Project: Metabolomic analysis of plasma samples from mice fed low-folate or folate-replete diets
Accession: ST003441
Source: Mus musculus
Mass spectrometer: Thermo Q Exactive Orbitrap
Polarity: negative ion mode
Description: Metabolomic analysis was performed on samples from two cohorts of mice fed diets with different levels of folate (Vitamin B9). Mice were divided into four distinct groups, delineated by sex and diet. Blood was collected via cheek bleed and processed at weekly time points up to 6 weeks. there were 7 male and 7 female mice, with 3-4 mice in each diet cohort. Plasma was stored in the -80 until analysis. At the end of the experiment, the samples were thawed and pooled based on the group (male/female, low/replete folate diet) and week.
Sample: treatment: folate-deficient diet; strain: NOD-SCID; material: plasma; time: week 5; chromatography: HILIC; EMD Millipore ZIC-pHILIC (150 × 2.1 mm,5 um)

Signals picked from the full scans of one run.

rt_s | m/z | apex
11 | 125.900 | 3.9e4
29 | 343.065 | 5.6e4
47 | 125.900 | 5.7e4
50 | 467.142 | 4.3e4
52 | 139.007 | 4.3e5
56 | 143.916 | 4.8e4
79 | 212.835 | 5.3e4
80 | 214.833 | 6.1e4
80 | 205.833 | 4.1e4
81 | 194.869 | 7.5e4
82 | 474.844 | 8.8e4
82 | 203.835 | 4.0e4
84 | 292.892 | 8.2e4
84 | 310.903 | 5.3e4
87 | 196.867 | 7.3e4
87 | 169.834 | 3.8e4
90 | 365.017 | 5.3e5
90 | 368.012 | 4.2e5
90 | 280.113 | 1.0e5
90 | 79.957 | 8.0e4
90 | 479.321 | 8.0e4
90 | 923.511 | 5.4e4
90 | 509.332 | 3.8e4
91 | 669.076 | 5.1e5
91 | 98.398 | 3.5e5
91 | 667.079 | 2.8e5
91 | 298.083 | 2.6e5
91 | 881.525 | 2.6e5
91 | 461.250 | 2.5e5
91 | 901.370 | 2.2e5
91 | 909.556 | 2.1e5
91 | 673.072 | 2.0e5
91 | 98.510 | 1.8e5
91 | 314.075 | 1.3e5
91 | 369.010 | 1.2e5
91 | 98.396 | 1.1e5
91 | 298.102 | 9.3e4
91 | 348.027 | 7.8e4
91 | 633.100 | 5.5e4
92 | 745.508 | 5.0e5
92 | 833.524 | 3.9e5
92 | 266.226 | 2.8e5
92 | 616.466 | 2.2e5
92 | 604.464 | 2.2e5
92 | 769.509 | 1.9e5
92 | 134.865 | 1.7e5
92 | 529.217 | 1.6e5
92 | 668.285 | 1.4e5
92 | 462.258 | 1.3e5
92 | 72.703 | 1.3e5
92 | 930.367 | 1.0e5
92 | 95.283 | 8.3e4
92 | 136.863 | 6.2e4
93 | 561.492 | 5.1e5
93 | 456.275 | 4.0e5
93 | 473.284 | 3.5e5
93 | 773.540 | 3.4e5
93 | 618.481 | 3.0e5
93 | 574.455 | 2.6e5
93 | 736.524 | 2.5e5
93 | 771.524 | 2.0e5
93 | 284.296 | 1.6e5
93 | 326.271 | 1.5e5
93 | 406.279 | 1.2e5
93 | 341.005 | 1.2e5
93 | 298.092 | 1.0e5
93 | 96.286 | 8.5e4
93 | 105.043 | 8.3e4
94 | 434.310 | 4.9e5
94 | 861.556 | 3.6e5
94 | 575.471 | 3.5e5
94 | 590.449 | 3.2e5
94 | 653.305 | 3.0e5
94 | 339.328 | 2.6e5
94 | 298.276 | 1.8e5
94 | 280.743 | 1.6e5
94 | 534.462 | 1.6e5
94 | 93.732 | 1.5e5
94 | 765.533 | 1.4e5
94 | 882.529 | 1.3e5
94 | 700.504 | 1.2e5
94 | 507.371 | 1.0e5
94 | 670.301 | 7.1e4
95 | 279.735 | 5.0e5
95 | 288.239 | 4.2e5
95 | 277.720 | 4.1e5
95 | 503.412 | 3.7e5
95 | 890.562 | 2.2e5
95 | 864.545 | 2.2e5
95 | 506.272 | 1.9e5
95 | 296.237 | 1.9e5
95 | 697.296 | 1.9e5
95 | 516.290 | 1.8e5
95 | 94.069 | 1.6e5
95 | 338.316 | 1.5e5
95 | 367.359 | 1.5e5
95 | 300.292 | 1.5e5
95 | 96.399 | 1.4e5
95 | 476.384 | 1.3e5
95 | 335.297 | 1.2e5
95 | 535.401 | 1.1e5
95 | 719.469 | 1.0e5
97 | 529.427 | 4.2e5
97 | 96.287 | 2.9e5
97 | 531.443 | 2.8e5
97 | 125.900 | 2.2e5
97 | 90.952 | 1.9e5
97 | 260.207 | 1.5e5
97 | 743.545 | 1.4e5
97 | 673.484 | 1.2e5
98 | 286.223 | 5.0e5
98 | 780.559 | 4.8e5
98 | 287.231 | 4.7e5
98 | 93.621 | 3.6e5
98 | 764.528 | 3.5e5
98 | 573.455 | 3.4e5
98 | 329.192 | 3.0e5
98 | 721.484 | 2.7e5
98 | 834.529 | 2.7e5
98 | 790.543 | 2.4e5
98 | 767.548 | 2.0e5
99 | 699.499 | 4.6e5
99 | 533.458 | 3.7e5
99 | 91.065 | 3.6e5
99 | 571.168 | 3.3e5
99 | 577.486 | 3.0e5
99 | 792.544 | 2.7e5
99 | 726.515 | 2.7e5
99 | 258.191 | 2.4e5
99 | 757.564 | 2.3e5
99 | 93.732 | 2.0e5
100 | 417.302 | 5.1e5
100 | 281.133 | 4.9e5
100 | 236.179 | 4.7e5
100 | 471.349 | 4.0e5
100 | 254.250 | 3.7e5
100 | 475.381 | 3.7e5
100 | 357.281 | 3.2e5
100 | 714.513 | 2.1e5
101 | 832.577 | 3.4e5
101 | 448.352 | 3.2e5
101 | 474.368 | 2.8e5
101 | 321.244 | 2.7e5
101 | 94.069 | 2.6e5
101 | 672.472 | 2.4e5
101 | 451.380 | 2.3e5
102 | 499.380 | 5.1e5
102 | 70.314 | 4.8e5
102 | 319.229 | 4.3e5
102 | 264.161 | 4.0e5
102 | 477.396 | 3.3e5
102 | 333.281 | 3.1e5
102 | 896.601 | 2.7e5
102 | 223.673 | 2.6e5
102 | 784.590 | 2.1e5
103 | 205.160 | 4.5e5
103 | 210.163 | 4.5e5
103 | 742.542 | 3.8e5
103 | 390.241 | 3.5e5
103 | 598.375 | 3.1e5
103 | 283.229 | 3.0e5
103 | 415.287 | 2.9e5
103 | 519.407 | 2.9e5
103 | 431.318 | 2.2e5
103 | 472.352 | 2.0e5
103 | 491.375 | 1.9e5
105 | 421.333 | 3.7e5
105 | 233.184 | 3.1e5
105 | 489.360 | 2.3e5
106 | 239.202 | 5.1e5
106 | 71.013 | 4.0e5
106 | 196.985 | 3.4e5
106 | 612.392 | 3.0e5
106 | 509.289 | 2.9e5
106 | 603.465 | 2.9e5
106 | 517.391 | 2.6e5
106 | 208.147 | 2.6e5
106 | 220.147 | 1.9e5
106 | 96.978 | 1.8e5
107 | 763.567 | 4.3e5
107 | 211.171 | 3.4e5
107 | 308.297 | 3.3e5
107 | 429.302 | 2.4e5
107 | 93.621 | 2.4e5
107 | 230.160 | 2.0e5
108 | 461.328 | 5.3e5
108 | 610.377 | 4.9e5
108 | 291.037 | 4.0e5
108 | 393.302 | 3.7e5
108 | 365.271 | 3.6e5
108 | 301.228 | 2.4e5
108 | 501.300 | 2.1e5
108 | 134.866 | 2.0e5
108 | 96.287 | 1.9e5
109 | 566.328 | 4.5e5
109 | 469.366 | 4.5e5
109 | 265.181 | 3.9e5
109 | 377.201 | 3.9e5
109 | 462.274 | 3.1e5
110 | 209.119 | 4.6e5
